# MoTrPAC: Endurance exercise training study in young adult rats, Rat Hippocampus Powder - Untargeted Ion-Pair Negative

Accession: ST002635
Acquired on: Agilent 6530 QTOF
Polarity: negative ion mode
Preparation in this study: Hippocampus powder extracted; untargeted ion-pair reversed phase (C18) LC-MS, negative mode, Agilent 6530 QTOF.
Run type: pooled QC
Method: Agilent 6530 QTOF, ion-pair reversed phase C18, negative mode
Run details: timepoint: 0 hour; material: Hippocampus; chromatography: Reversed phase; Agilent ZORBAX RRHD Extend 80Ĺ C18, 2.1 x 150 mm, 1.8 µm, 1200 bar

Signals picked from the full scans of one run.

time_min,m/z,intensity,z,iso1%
14.42,929.998,1.4e3,-,-
14.42,999.012,1.4e3,-,-
14.42,516.951,1.2e3,-,-
14.42,950.990,1.1e3,-,-
14.42,882.997,1.1e3,-,-
14.42,546.259,1.0e3,-,-
14.42,888.001,8.1e2,-,-
14.42,895.993,7.9e2,-,-
14.43,980.995,2.9e3,1,65
14.43,1144.023,2.6e3,-,-
14.43,787.225,2.6e3,1,44
14.43,1104.009,2.4e3,-,-
14.43,1150.025,2.4e3,-,-
14.43,1130.022,2.2e3,-,-
14.43,1152.018,2.1e3,-,-
14.43,1008.007,2.1e3,1,50
14.43,1158.018,2.0e3,-,-
14.43,1082.011,1.9e3,1,74
14.43,1046.008,1.8e3,-,-
14.43,872.199,1.8e3,-,-
14.43,1148.998,1.7e3,-,-
14.43,1166.028,1.7e3,-,-
14.43,1112.012,1.7e3,-,-
14.43,1016.012,1.7e3,-,-
14.43,1127.120,1.6e3,1,66
14.43,990.006,1.6e3,-,-
14.43,1020.007,1.6e3,-,-
14.43,461.146,1.6e3,-,-
14.43,570.312,1.6e3,-,-
14.43,464.119,1.5e3,-,-
14.43,1036.999,1.4e3,-,-
14.43,925.998,1.3e3,-,-
14.43,474.963,1.2e3,-,-
14.43,946.005,1.2e3,-,-
14.43,960.991,1.1e3,-,-
14.43,481.284,1.0e3,-,-
14.43,510.273,9.7e2,-,-
14.43,898.000,8.5e2,-,-
14.43,924.982,8.3e2,-,-
14.43,914.998,8.2e2,-,-
14.45,327.188,3.1e3,-,-
14.45,1061.921,2.8e3,-,-
14.45,801.962,2.7e3,-,-
14.45,702.251,2.3e3,-,-
14.45,1188.029,2.2e3,-,-
14.45,1042.150,2.2e3,-,-
14.45,1088.012,2.1e3,-,-
14.45,1096.010,2.1e3,-,-
14.45,617.276,2.1e3,1,64
14.45,1124.018,2.0e3,1,72
14.45,1196.021,2.0e3,-,-
14.45,1136.025,1.9e3,-,-
14.45,648.316,1.9e3,-,-
14.45,595.297,1.9e3,-,-
14.45,1012.010,1.8e3,-,-
14.45,957.176,1.8e3,1,60
14.45,1086.012,1.8e3,-,-
14.45,551.309,1.6e3,-,-
14.45,952.004,1.5e3,-,-
14.45,387.013,1.5e3,-,-
14.45,962.008,1.3e3,-,-
14.45,1111.017,1.3e3,-,-
14.45,934.985,1.0e3,-,-
14.45,893.992,1.0e3,-,-
14.45,511.003,9.9e2,-,-
14.45,932.984,9.6e2,-,-
14.45,557.311,9.5e2,-,-
14.45,360.137,8.8e2,-,-
14.47,468.272,3.1e3,-,-
14.47,1092.009,2.5e3,1,59
14.47,1052.009,2.2e3,-,-
14.47,1154.026,2.1e3,-,-
14.47,485.264,2.0e3,-,-
14.47,1075.999,2.0e3,-,-
14.47,1014.005,2.0e3,-,-
14.47,1006.002,1.9e3,-,-
14.47,1064.005,1.8e3,-,-
14.47,1050.001,1.7e3,-,-
14.47,1004.008,1.7e3,-,-
14.47,1188.011,1.7e3,-,-
14.47,1029.002,1.6e3,-,-
14.47,1030.025,1.5e3,-,-
14.47,512.292,1.5e3,-,-
14.47,1063.004,1.5e3,-,-
14.47,992.014,1.4e3,-,-
14.47,807.993,1.4e3,-,-
14.47,554.281,1.3e3,-,-
14.47,1103.194,1.2e3,-,-
14.47,942.017,1.2e3,-,-
14.47,922.995,1.1e3,-,-
14.47,959.000,1.1e3,-,-
14.47,937.002,1.1e3,1,93
14.47,912.006,8.2e2,-,-
14.47,921.000,7.9e2,-,-
14.48,1192.021,2.2e3,-,-
14.48,872.004,2.2e3,-,-
14.48,1024.016,2.2e3,-,-
14.48,1132.027,2.0e3,-,-
14.48,1048.021,2.0e3,-,-
14.48,498.283,1.9e3,-,-
14.48,1174.019,1.8e3,-,-
14.48,1056.017,1.7e3,-,-
14.48,972.010,1.5e3,-,-
14.48,966.007,1.4e3,-,-
14.48,481.290,1.3e3,-,-
14.48,1151.024,1.3e3,-,-
14.48,911.992,1.2e3,-,-
14.48,940.016,1.1e3,-,-
14.48,873.994,1.1e3,-,-
14.48,500.393,9.7e2,-,-
14.50,1110.018,2.1e3,-,-
14.50,1044.009,2.0e3,-,-
14.50,996.006,1.9e3,-,-
14.50,1117.014,1.8e3,-,-
14.50,1181.020,1.7e3,-,-
14.50,472.326,1.7e3,-,-
14.50,1105.021,1.6e3,-,-
14.50,999.998,1.4e3,-,-
14.50,976.016,1.3e3,-,-
14.50,916.010,1.2e3,-,-
14.50,938.009,1.1e3,-,-
14.50,1021.010,1.0e3,-,-
14.50,869.035,9.0e2,-,-
14.50,588.310,8.2e2,-,-
14.52,1118.018,2.1e3,-,-
14.52,1178.027,2.0e3,-,-
14.52,542.303,1.7e3,-,-
14.52,1094.018,1.6e3,-,-
14.52,1141.022,1.2e3,-,-
14.52,545.264,1.2e3,-,-
14.52,469.276,1.1e3,-,-
14.52,595.981,1.1e3,-,-
14.53,1166.002,2.0e3,-,-
14.53,1019.995,1.7e3,-,-
14.53,528.459,1.3e3,-,-
14.53,927.004,1.0e3,-,-
14.53,593.003,8.5e2,-,-
14.55,886.018,2.1e3,-,-
14.55,603.299,2.1e3,-,-
14.55,205.155,2.0e3,-,-
14.55,611.363,1.5e3,-,-
14.55,1065.015,1.4e3,-,-
14.55,1015.022,1.3e3,-,-
14.55,1131.010,1.2e3,-,-
14.55,918.999,9.8e2,-,-
14.57,489.353,2.3e3,-,-
14.57,1054.018,1.8e3,-,-
14.57,1076.993,1.3e3,-,-
14.57,1127.019,1.2e3,-,-
14.57,1101.004,1.2e3,-,-
14.57,910.987,1.0e3,-,-
14.57,918.001,1.0e3,-,-
14.57,934.010,9.3e2,-,-
14.58,494.319,2.9e3,-,-
14.58,494.284,2.5e3,-,-
14.58,1136.014,2.2e3,-,-
14.58,998.003,1.9e3,-,-
14.58,1112.033,1.5e3,-,-
14.58,1082.030,1.4e3,-,-
14.58,727.572,1.3e3,-,-
14.58,553.990,1.3e3,-,-
14.58,1087.028,1.2e3,-,-
14.58,823.595,1.2e3,-,-
14.58,915.992,9.2e2,-,-
14.58,948.017,9.2e2,-,-
14.58,513.980,8.4e2,-,-
14.58,882.591,8.0e2,-,-
14.60,544.266,3.4e3,1,41
14.60,991.992,2.1e3,-,-
14.60,565.322,2.0e3,-,-
14.60,390.302,1.9e3,-,-
14.60,737.042,1.9e3,-,-
14.60,554.290,1.8e3,-,-
14.60,586.317,1.7e3,1,52
14.60,573.361,1.5e3,-,-
14.60,469.270,1.5e3,-,-
14.60,402.287,1.3e3,-,-
14.60,607.360,1.2e3,-,-
14.60,571.311,1.1e3,-,-
14.60,978.026,1.1e3,-,-
14.60,907.996,1.1e3,-,-
14.62,493.323,1.7e3,-,-
14.62,1072.996,1.3e3,-,-
14.62,632.261,1.3e3,-,-
14.62,558.282,1.2e3,-,-
14.63,1184.043,1.3e3,-,-
14.63,1166.055,1.2e3,-,-
14.63,958.026,1.0e3,-,-
14.63,1109.034,1.0e3,-,-
14.65,1186.038,1.5e3,-,-
14.65,1196.034,1.4e3,-,-
14.65,1144.048,1.3e3,-,-
14.65,1123.008,1.3e3,-,-
14.65,1071.017,1.2e3,-,-
14.65,631.299,9.9e2,-,-
14.65,1073.041,8.9e2,-,-
14.67,353.202,3.2e3,-,-
14.67,824.556,2.9e3,-,-
14.67,731.307,2.6e3,-,-
14.67,986.241,2.1e3,-,-
